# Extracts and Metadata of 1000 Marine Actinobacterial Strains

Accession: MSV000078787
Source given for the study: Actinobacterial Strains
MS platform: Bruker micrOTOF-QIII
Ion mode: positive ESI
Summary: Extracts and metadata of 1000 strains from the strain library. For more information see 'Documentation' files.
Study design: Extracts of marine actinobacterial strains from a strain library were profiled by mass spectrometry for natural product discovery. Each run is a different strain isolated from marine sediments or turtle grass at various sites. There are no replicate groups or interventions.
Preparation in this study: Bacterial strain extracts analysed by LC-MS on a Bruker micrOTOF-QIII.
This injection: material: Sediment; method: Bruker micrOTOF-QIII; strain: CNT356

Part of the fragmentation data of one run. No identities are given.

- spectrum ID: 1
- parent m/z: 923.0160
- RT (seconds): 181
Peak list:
311.2563/21 | 312.2598/5 | 413.2059/9 |
431.2165/60 | 432.2197/13 | 434.2641/5 |
447.1812/8 | 452.2761/10 | 474.2585/100 |
475.2601/17 | 677.9752/8 | 789.9926/12 |
880.4376/7 | 923.0114/28

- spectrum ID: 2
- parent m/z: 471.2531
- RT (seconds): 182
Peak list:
210.9612/6 | 293.1765/5 | 308.9432/4 |
311.2561/31 | 312.2587/5 | 413.2048/17 |
429.1708/23 | 430.1722/9 | 431.2166/100 |
432.2210/7 | 447.1803/52 | 448.1855/16

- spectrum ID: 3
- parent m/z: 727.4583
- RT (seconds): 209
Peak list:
341.2089/7 | 725.4397/5 | 725.7833/10 |
727.4601/100

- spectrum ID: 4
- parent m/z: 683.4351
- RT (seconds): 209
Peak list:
341.2035/2 | 598.3344/2 | 681.4156/3 |
681.7526/4 | 683.4337/100

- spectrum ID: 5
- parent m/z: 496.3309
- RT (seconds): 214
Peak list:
366.3753/5 | 496.3299/100

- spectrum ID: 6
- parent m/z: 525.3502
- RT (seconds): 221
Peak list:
525.3519/100

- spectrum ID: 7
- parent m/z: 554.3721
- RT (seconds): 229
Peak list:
554.3738/100

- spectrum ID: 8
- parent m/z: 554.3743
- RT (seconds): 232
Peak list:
554.3708/100 | 554.8713/65

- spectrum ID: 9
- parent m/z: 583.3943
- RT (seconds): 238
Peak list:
583.3920/100

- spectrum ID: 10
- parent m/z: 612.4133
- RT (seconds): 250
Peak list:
369.3123/2 | 612.4141/100

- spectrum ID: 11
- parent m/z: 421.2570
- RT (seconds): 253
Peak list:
153.0450/11 | 171.0581/15 | 227.1231/7 |
249.1149/5 | 309.1337/21 | 361.2336/26 |
362.2369/6 | 421.2549/100

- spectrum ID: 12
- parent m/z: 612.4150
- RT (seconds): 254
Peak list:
612.4140/100 | 612.9149/85
